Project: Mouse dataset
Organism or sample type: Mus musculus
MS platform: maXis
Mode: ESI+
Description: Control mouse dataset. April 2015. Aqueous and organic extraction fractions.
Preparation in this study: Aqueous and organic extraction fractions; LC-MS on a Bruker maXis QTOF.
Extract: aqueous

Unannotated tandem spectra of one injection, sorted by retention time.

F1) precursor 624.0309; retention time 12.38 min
622.0294:100 540.0051:14 558.0161:5 477.9909:5

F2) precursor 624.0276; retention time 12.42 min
622.0287:100 540.0054:15 477.9911:5 624.0361:4 413.9756:4

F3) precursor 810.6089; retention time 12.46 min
184.0734:100 185.0754:14 124.9996:9 669.6110:8 628.5386:6 668.9630:6 185.1022:6 216.1412:5 414.1411:5 178.9960:5 496.4587:5 669.7095:5 356.2964:5 442.2698:5 462.9606:5 641.4601:5 279.1466:5 554.5280:4 751.5175:4 665.5648:4 308.2623:4 429.1345:4 732.3908:4 749.5313:4 138.0492:4 207.0856:4 401.2581:4 486.9573:4

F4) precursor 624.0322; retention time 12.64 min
622.0286:100 540.0042:14 477.9888:6 558.0161:5 393.9691:4

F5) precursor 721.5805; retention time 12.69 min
184.0724:100 542.4902:34 666.4749:30 264.2669:18 146.9806:12 538.5123:12 557.5237:11 185.0721:9 282.2763:9 265.2743:7 539.5190:7 543.4885:7 286.1058:7 252.2717:6 376.1950:6 456.2279:6 244.0443:6 381.7900:6 475.3104:6 133.1041:6 307.8187:6 283.2825:5 448.9160:5 631.9187:5 644.8518:5 159.1153:5 300.2896:5 331.0313:5

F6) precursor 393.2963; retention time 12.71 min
393.2950:100 264.2684:36 162.9438:28 198.9682:26 265.2677:25 180.9523:20 362.2681:16 184.0711:16 281.1692:13 239.1418:12 166.1992:11 127.0013:10 149.0237:10 123.9936:10 133.0972:10 253.8918:9 287.2042:9 309.9207:9 179.0504:9 371.7807:9 331.2268:9 136.9290:9 199.0232:9 371.2321:9 240.8555:9 349.9608:9 311.1833:8 371.2664:8

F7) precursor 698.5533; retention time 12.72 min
184.0733:100 277.2113:23 265.2756:13 264.2606:12 442.2446:10 252.2667:9 568.0363:9 440.2630:9 531.1497:9 304.9064:9 229.1227:9 320.0329:8 335.0227:8 435.9265:8 623.0595:8 406.0883:8 125.0018:8 137.1270:8 594.1089:8 409.2468:8 593.4736:8 297.1407:8 698.5464:8 262.2554:7 555.6016:7 597.9035:7 204.0855:7 506.7639:7

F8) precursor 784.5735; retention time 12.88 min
184.0726:100 146.9813:9 781.5383:5 185.0811:5 599.4985:5 186.0748:5

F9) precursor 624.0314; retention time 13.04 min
622.0295:100 540.0032:15 558.0147:8 477.9898:7 413.9784:4

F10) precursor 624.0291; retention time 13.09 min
622.0290:100 540.0046:14 477.9924:7 558.0203:5

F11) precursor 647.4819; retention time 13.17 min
647.4836:100 335.2161:28 391.2409:13 184.0747:8 313.2653:7 583.3021:6 141.0940:6 645.4718:6 209.1528:6 227.1358:6 319.2253:5 392.2352:5 197.0850:5 313.2954:5 293.2018:5 334.2037:5 258.8598:5 291.2048:5 632.9346:5 448.3216:5 495.1691:5 332.0895:5 509.3884:5 645.1904:5 286.8435:4 339.2838:4 545.2966:4 105.0661:4

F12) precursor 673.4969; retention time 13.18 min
673.5015:100 335.2166:30 392.2498:19 671.4769:18 292.1701:10 391.2458:10 325.1446:8 670.4639:8 211.0337:7 369.3709:7 375.2347:7 433.4536:7 526.9566:7 647.8071:7 660.1794:7 669.9207:7 449.9454:7 455.5225:7 195.0729:6 338.2435:6 186.0701:6 272.8710:6 361.2762:6 334.2110:6 460.1300:6 356.8262:6 398.4683:6 107.9705:6

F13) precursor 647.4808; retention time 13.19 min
647.4831:100 645.4655:35 391.2436:15 335.2183:14 313.2686:11 392.2517:8 333.2077:6 334.2114:5 207.0971:5 105.0641:4 437.2866:4 344.0219:4 155.1760:4 507.3427:4 165.1311:4 243.0440:4 285.2426:4 349.1465:4 489.3480:4 251.1278:4 322.3372:4 415.8683:4 490.3625:4 525.8654:4 192.0631:4 291.2765:4 565.0379:4 195.0646:4

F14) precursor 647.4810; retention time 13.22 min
647.4797:100 645.4700:95 335.2235:31 313.2693:20 389.2358:18 392.2459:16 334.2096:15 333.2038:15 390.2398:13 388.0726:10 391.2433:10 95.0823:9 493.8723:9 554.8654:9 332.1439:9 109.0985:8 157.1033:8 315.1915:8 644.9023:8 337.2313:8 175.1137:8 351.1459:8 393.2550:8 554.3592:8 489.3449:8 643.5687:8 336.2231:7 522.8255:7

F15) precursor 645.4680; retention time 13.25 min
645.4673:100 333.2022:19 389.2346:15 313.2755:7 391.2427:7 335.2111:6 389.3125:6 285.2345:5 467.2999:5 205.1968:5 643.4617:5 390.2351:5 393.2493:4 272.3091:4 336.2165:4 642.4669:4 318.9480:4 642.9528:4 130.0450:4 109.0999:4 275.1870:4 350.2365:4 365.2210:4 525.3724:4 188.9480:4 334.1974:4 334.2400:4 338.7524:4

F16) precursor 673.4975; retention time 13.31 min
673.4929:100 671.4838:86 333.2041:17 335.2178:16 391.2480:12 389.2262:11 339.2953:10 219.2097:9 391.2423:8 649.9970:6 307.9585:6 612.4396:6 251.1278:5 670.5186:5 135.0029:5 245.0871:5 671.3434:5 295.1613:5 533.3693:5 146.9141:5 334.1892:5 340.3075:5 525.2449:5 90.9746:5 97.0722:5 125.0664:5 488.6501:5 273.1407:5

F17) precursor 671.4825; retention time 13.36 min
671.4825:100 333.2041:26 389.2277:19 669.4777:12 339.2917:11 335.2202:10 334.2065:9 390.2268:7 340.2864:7 391.2403:7 527.6740:6 364.2606:6 532.8021:5 535.4239:5 203.9500:5 257.0952:5 262.9069:5 163.0177:5 233.2293:5 507.3197:5 336.2260:5 302.7071:4 603.9238:4 386.1106:4 265.2516:4 392.2593:4 144.0646:4 503.3111:4

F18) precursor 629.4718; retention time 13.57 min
629.4717:100 317.2080:38 585.5315:12 313.2829:9 456.3509:8 441.3744:7 626.0187:7 373.2399:7 318.2072:7 585.4331:7 627.9228:7 373.2825:7 177.1236:6 126.9698:6 294.2078:6 627.3738:6 133.1086:6 627.4706:6 110.0986:5 277.2046:5 135.0791:5 213.0449:5 559.4736:5 135.0051:5 293.2153:5 101.0696:5 375.2477:5 347.2222:5

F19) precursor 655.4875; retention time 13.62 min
655.4836:100 317.2124:37 373.2334:19 318.2100:18 319.2234:17 320.2275:15 653.4541:14 341.3066:10 568.4300:9 372.2144:9 351.2540:9 587.2645:9 171.1099:8 337.2827:8 297.0207:8 236.1560:8 273.1899:8 439.2822:7 287.1165:7 457.0443:7 264.2679:7 137.1317:7 295.2158:7 327.3265:7 335.2523:7 385.9271:7 621.4212:7 178.0599:7

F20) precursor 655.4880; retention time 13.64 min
655.4890:100 317.2083:29 373.2388:17 278.2242:8 653.4736:7 375.2430:7 319.2207:6 374.2385:6 584.4869:6 318.2089:6 339.2852:5 95.0823:5 104.0100:5 637.1777:5 234.9403:4 369.3977:4 162.1320:4 137.1340:4 583.8597:4 361.2119:4 137.0921:4 293.2086:4 351.2556:4 231.2001:4 238.8336:4 157.1008:4 277.2080:4 616.5837:4

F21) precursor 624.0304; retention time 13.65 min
622.0289:100 540.0043:10 477.9893:6 558.0130:5 624.0378:5 393.9667:5

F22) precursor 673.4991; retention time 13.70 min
673.5015:100 671.4838:34 333.2039:25 389.2303:20 390.2267:15 313.2679:13 340.1973:13 389.2773:12 498.9274:11 388.3002:11 291.9219:10 478.3352:10 187.0379:10 335.2207:10 390.2871:10 450.2791:10 478.1306:10 238.0776:9 612.9421:9 284.2607:9 95.0862:9 534.5173:9 342.3231:9 364.2405:9 379.7202:9 264.1864:8 394.3987:8 373.7482:8

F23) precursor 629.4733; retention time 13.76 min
629.4713:100 585.5310:21 319.2237:21 317.2086:19 313.2813:18 186.1462:13 262.8266:12 560.5073:12 313.3076:11 337.2670:11 438.2860:10 616.0058:10 313.2573:10 184.0693:10 310.2924:9 97.0996:9 232.1635:9 117.9599:9 321.2305:9 591.0231:9 137.1294:9 173.1415:9 416.3515:9 109.1006:9 351.2542:9 373.2342:9 578.0413:8 615.4872:8

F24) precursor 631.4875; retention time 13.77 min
631.4862:100 629.4684:76 339.2857:31 375.2466:27 629.5471:26 560.4894:24 320.2238:23 313.2701:20 319.2224:18 573.3187:16 278.2230:15 249.0443:14 376.2555:14 217.0866:13 133.0950:13 162.1372:13 277.2075:13 337.2707:13 307.2255:12 346.2034:12 351.2281:12 212.8679:12 317.2106:12 373.2346:12 109.0965:12 545.3758:12 547.9681:12 244.9313:12

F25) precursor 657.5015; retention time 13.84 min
657.5006:100 655.4924:80 319.2216:44 373.2342:19 317.2041:17 321.2360:17 339.2825:16 375.2501:16 340.2929:14 543.9871:14 133.0881:11 545.4084:11 177.1582:10 376.2443:10 285.6853:10 117.0894:9 435.2374:9 342.7792:9 264.2741:9 268.8196:9 409.2672:9 545.3573:9 653.1063:9 157.1009:9 320.2216:8 618.7258:8 655.3868:8 121.9522:8

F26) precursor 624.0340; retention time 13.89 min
622.0287:100 540.0040:12 558.0139:6 477.9846:5

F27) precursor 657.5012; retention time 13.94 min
657.5027:100 319.2256:21 317.2126:15 373.2423:10 655.4875:10 339.2845:9 320.2219:7 586.5197:7 351.2542:6 122.0225:6 415.9375:5 429.2914:5 584.3892:5 137.1341:5 165.0902:5 495.7630:5 372.2301:5 438.7946:5 321.2313:5 184.8885:5 374.2282:5 496.8227:5 244.1657:5 232.1787:4 262.2943:4 389.2460:4 465.2289:4 628.7561:4

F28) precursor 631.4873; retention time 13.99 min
631.4923:100 319.2287:37 628.4268:15 561.5002:14 513.3717:12 617.5069:12 277.2082:12 303.0745:12 216.9174:11 226.9590:11 375.2531:11 267.9295:11 170.9955:11 251.2351:11 153.0290:11 317.2125:11 184.8869:10 593.5031:10 478.2483:10 183.0097:9 127.9519:9 313.2795:8 314.2666:8 615.4824:8 282.2778:8 563.5300:8 594.6770:8 321.2234:8

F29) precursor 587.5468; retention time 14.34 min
587.5499:100 584.3942:9 287.9470:9 535.4797:9 357.0032:8 106.9658:8 115.9594:8 469.0832:7 190.8983:7 107.9665:7 215.0922:7 264.2642:7 559.0037:6 195.0092:6 290.8349:6 370.2055:6 476.9654:6 192.9303:6 584.1921:6 567.4014:6 371.1635:5 586.0408:5 238.0900:5 264.8404:5 390.9442:5 558.0222:5 537.5311:4

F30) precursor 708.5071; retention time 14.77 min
495.2634:100 607.3824:71 551.3248:61 663.4564:46 664.4636:35 608.3896:33 552.3260:33 496.2650:30 706.7253:15 553.3334:14 665.4568:12 706.2371:12 315.9697:11 608.4584:11 663.5264:10 439.2090:9 383.1462:9 436.2888:9 674.8292:9 627.8984:9 464.6541:9 706.9520:9 690.1043:8 706.4665:8 574.6829:8 402.2598:8 704.7999:8 400.2585:8

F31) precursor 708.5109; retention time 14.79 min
551.3255:100 607.3875:77 495.2630:74 663.4472:61 496.2748:47 608.3959:40 664.4522:38 552.3325:30 439.2023:28 665.4786:20 706.2299:19 440.1969:16 667.7805:14 609.4130:13 370.9721:13 277.1819:11 705.7674:11 613.8942:11 527.3504:10 466.2773:10 553.3473:10 613.4210:10 448.2970:10 339.2655:9 360.9742:9 439.2871:9 547.0090:9 705.9872:9

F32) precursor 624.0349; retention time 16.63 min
622.0287:100 540.0051:14 477.9889:6

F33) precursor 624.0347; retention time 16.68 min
622.0286:100 540.0052:11

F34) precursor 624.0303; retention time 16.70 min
622.0294:100 540.0054:12 477.9893:5 558.0167:4

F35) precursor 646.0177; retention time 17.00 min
644.0031:100 519.5034:14 480.2601:13 542.4412:13 478.8088:13 422.4357:13 420.2583:13 466.8647:13 443.4543:12 216.9374:12 481.1415:12 292.8878:12 458.0312:12 546.7047:12 378.4446:11 446.9649:11 497.4472:11 204.9571:11 462.9165:11 530.7773:11 511.2983:11 485.8283:11 447.7900:10 294.9384:10 464.1295:10 472.7833:10 503.1942:10 517.7629:10
